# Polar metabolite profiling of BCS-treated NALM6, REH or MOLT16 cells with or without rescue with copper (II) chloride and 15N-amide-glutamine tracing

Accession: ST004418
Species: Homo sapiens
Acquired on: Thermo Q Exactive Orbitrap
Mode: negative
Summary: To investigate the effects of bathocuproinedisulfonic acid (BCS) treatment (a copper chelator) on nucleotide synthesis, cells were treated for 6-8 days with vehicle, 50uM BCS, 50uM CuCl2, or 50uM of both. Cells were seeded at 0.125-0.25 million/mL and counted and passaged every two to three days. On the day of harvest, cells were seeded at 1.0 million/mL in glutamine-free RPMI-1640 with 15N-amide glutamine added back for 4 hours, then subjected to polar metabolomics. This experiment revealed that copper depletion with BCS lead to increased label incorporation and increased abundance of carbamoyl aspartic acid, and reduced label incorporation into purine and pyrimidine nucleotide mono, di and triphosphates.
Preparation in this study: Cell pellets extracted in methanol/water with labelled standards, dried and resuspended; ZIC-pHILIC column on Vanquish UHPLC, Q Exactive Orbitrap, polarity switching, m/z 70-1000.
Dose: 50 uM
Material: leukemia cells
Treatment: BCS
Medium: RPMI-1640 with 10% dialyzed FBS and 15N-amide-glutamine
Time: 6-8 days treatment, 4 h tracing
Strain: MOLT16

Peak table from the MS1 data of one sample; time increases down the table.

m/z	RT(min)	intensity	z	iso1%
396.934	3.81	4.9e5	-	-
307.004	3.84	1.4e6	-	-
261.990	3.84	6.1e5	-	-
260.090	3.84	5.3e5	-	-
83.991	3.84	5.0e5	-	-
586.993	3.84	4.8e5	-	-
228.009	3.86	8.3e5	-	-
87.996	3.86	7.9e5	-	-
230.080	3.86	5.4e5	-	-
207.983	3.88	1.8e6	-	-
255.063	3.88	1.6e6	-	-
395.015	3.88	1.0e6	-	-
258.016	3.88	7.4e5	-	-
594.979	3.88	5.0e5	-	-
153.008	3.91	1.6e6	-	-
108.004	3.91	8.5e5	-	-
291.950	3.91	8.1e5	-	-
153.041	3.91	6.8e5	-	-
259.873	3.91	6.7e5	-	-
259.998	3.93	4.6e5	-	-
155.978	3.93	2.1e6	-	-
147.016	3.93	1.4e6	-	-
257.952	3.93	1.2e6	-	-
258.875	3.93	9.2e5	-	-
217.983	3.93	7.9e5	-	-
307.126	3.93	7.5e5	-	-
260.002	3.93	6.5e5	-	-
307.001	3.95	8.5e5	-	-
215.988	3.96	1.8e6	-	-
212.966	3.96	1.8e6	-	-
192.031	3.96	1.0e6	-	-
306.843	3.96	9.9e5	-	-
176.985	3.96	9.5e5	-	-
259.960	3.96	7.2e5	-	-
395.760	3.96	6.8e5	-	-
618.956	3.98	1.0e6	-	-
261.222	3.98	6.0e5	-	-
173.008	3.98	1.9e6	-	-
188.985	3.98	1.8e6	-	-
229.975	3.98	1.7e6	-	-
156.967	3.98	1.4e6	-	-
199.992	3.98	1.0e6	-	-
152.940	3.98	8.1e5	-	-
231.956	3.98	7.2e5	-	-
259.965	4.00	7.5e5	-	-
206.991	4.00	2.1e6	-	-
185.962	4.00	2.1e6	-	-
208.975	4.00	1.2e6	-	-
246.970	4.00	1.1e6	-	-
243.991	4.00	8.5e5	-	-
247.985	4.00	7.9e5	-	-
262.983	4.03	2.1e6	-	-
257.937	4.03	1.3e6	-	-
307.129	4.03	1.1e6	-	-
258.020	4.03	1.0e6	-	-
234.977	4.03	7.6e5	-	-
154.998	4.05	1.9e6	-	-
129.032	4.05	1.8e6	-	-
247.978	4.05	1.2e6	-	-
394.924	4.07	1.5e6	-	-
87.997	4.08	2.1e6	-	-
110.995	4.08	9.6e5	-	-
140.992	4.10	1.9e6	-	-
229.975	4.10	1.9e6	-	-
229.999	4.10	1.6e6	-	-
126.988	4.10	1.5e6	-	-
178.989	4.10	1.2e6	-	-
263.972	4.10	1.1e6	-	-
618.956	4.10	9.3e5	-	-
395.015	4.12	1.1e6	-	-
309.994	4.12	1.1e6	-	-
306.846	4.12	1.1e6	-	-
257.933	4.13	1.9e6	-	-
258.016	4.13	1.4e6	-	-
217.983	4.13	1.4e6	-	-
139.031	4.15	2.1e6	-	-
147.016	4.15	1.5e6	-	-
307.128	4.15	1.5e6	-	-
198.987	4.15	1.3e6	-	-
78.906	4.15	1.3e6	-	-
197.007	4.15	1.0e6	-	-
339.961	4.15	9.6e5	-	-
394.885	4.15	8.2e5	-	-
151.995	4.17	1.5e6	-	-
108.005	4.17	1.2e6	-	-
416.948	4.20	1.9e6	-	-
200.985	4.20	1.1e6	-	-
153.040	4.20	1.1e6	-	-
303.007	4.20	7.9e5	-	-
258.020	4.22	1.4e6	-	-
259.095	4.22	1.4e6	-	-
198.015	4.25	1.9e6	-	-
305.979	4.25	1.8e6	-	-
258.028	4.25	1.7e6	-	-
165.980	4.25	1.1e6	-	-
395.757	4.26	5.6e5	-	-
126.988	4.27	1.9e6	-	-
140.052	4.27	1.6e6	-	-
306.843	4.29	1.4e6	-	-
229.975	4.29	1.8e6	-	-
394.916	4.29	1.5e6	-	-
153.948	4.29	1.2e6	-	-
153.008	4.29	1.1e6	-	-
139.025	4.32	2.2e6	-	-
189.980	4.32	1.8e6	-	-
379.007	4.32	1.5e6	-	-
260.094	4.32	1.3e6	-	-
422.998	4.34	1.6e6	-	-
823.913	4.34	2.2e6	-	-
88.107	4.34	1.7e6	-	-
245.977	4.34	8.5e5	-	-
139.031	4.37	2.2e6	-	-
261.990	4.37	2.1e6	-	-
154.995	4.37	1.9e6	-	-
170.959	4.37	1.8e6	-	-
263.972	4.38	1.2e6	-	-
259.999	4.38	9.5e5	-	-
257.939	4.39	1.7e6	-	-
258.873	4.39	1.7e6	-	-
307.128	4.39	1.6e6	-	-
310.977	4.39	1.4e6	-	-
259.096	4.41	1.9e6	-	-
257.952	4.41	1.7e6	-	-
175.977	4.41	1.4e6	-	-
243.991	4.41	1.3e6	-	-
260.096	4.41	1.3e6	-	-
394.916	4.41	1.1e6	-	-
167.989	4.41	1.1e6	-	-
202.015	4.44	1.8e6	-	-
259.964	4.44	1.6e6	-	-
242.005	4.44	1.5e6	-	-
153.948	4.44	1.4e6	-	-
229.999	4.46	2.1e6	-	-
88.107	4.46	1.9e6	-	-
200.984	4.46	1.6e6	-	-
257.944	4.46	1.5e6	-	-
618.955	4.46	1.1e6	-	-
395.046	4.46	1.1e6	-	-
395.015	4.49	1.7e6	-	-
218.976	4.49	1.1e6	-	-
231.999	4.49	1.1e6	-	-
259.874	4.53	1.4e6	-	-
229.896	4.53	1.2e6	-	-
395.762	4.55	7.0e5	-	-
230.081	4.56	1.3e6	-	-
230.996	4.58	2.0e6	-	-
307.131	4.58	1.9e6	-	-
286.972	4.58	1.6e6	-	-
258.025	4.61	2.2e6	-	-
302.015	4.61	1.1e6	-	-
307.126	4.63	1.2e6	-	-
82.996	4.63	2.2e6	-	-
204.999	4.63	1.7e6	-	-
229.999	4.65	2.1e6	-	-
177.003	4.65	1.3e6	-	-
258.012	4.70	2.2e6	-	-
310.978	4.70	2.0e6	-	-
230.996	4.70	1.8e6	-	-
307.128	4.73	1.8e6	-	-
176.019	4.75	1.8e6	-	-
76.748	4.75	1.2e6	-	-
302.015	4.75	1.2e6	-	-
259.095	4.78	1.9e6	-	-
309.993	4.78	1.8e6	-	-
275.013	4.78	1.2e6	-	-
259.999	4.78	1.2e6	-	-
396.176	4.78	1.1e6	-	-
217.983	4.80	2.0e6	-	-
126.988	4.80	1.5e6	-	-
257.935	4.82	1.7e6	-	-
260.095	4.82	1.7e6	-	-
416.949	4.82	1.1e6	-	-
306.844	4.84	2.1e6	-	-
259.096	4.87	1.7e6	-	-
76.748	4.87	1.1e6	-	-
310.978	4.90	1.8e6	-	-
260.096	4.90	1.6e6	-	-
394.916	4.91	1.6e6	-	-
307.129	4.92	2.1e6	-	-
258.872	4.92	1.4e6	-	-
259.869	4.92	1.3e6	-	-
309.994	4.94	1.4e6	-	-
286.972	4.99	1.8e6	-	-
227.012	4.99	1.3e6	-	-
258.012	5.02	1.5e6	-	-
396.180	5.02	1.2e6	-	-
302.015	5.02	9.6e5	-	-
200.985	5.04	2.0e6	-	-
259.095	5.04	1.9e6	-	-
244.008	5.04	1.3e6	-	-
76.748	5.06	1.2e6	-	-
82.996	5.09	2.2e6	-	-
307.129	5.09	1.9e6	-	-
108.005	5.09	1.8e6	-	-
260.090	5.09	1.4e6	-	-
259.966	5.11	1.6e6	-	-
245.977	5.11	1.2e6	-	-
380.986	5.14	2.0e6	-	-
258.873	5.14	1.7e6	-	-
242.005	5.16	1.6e6	-	-
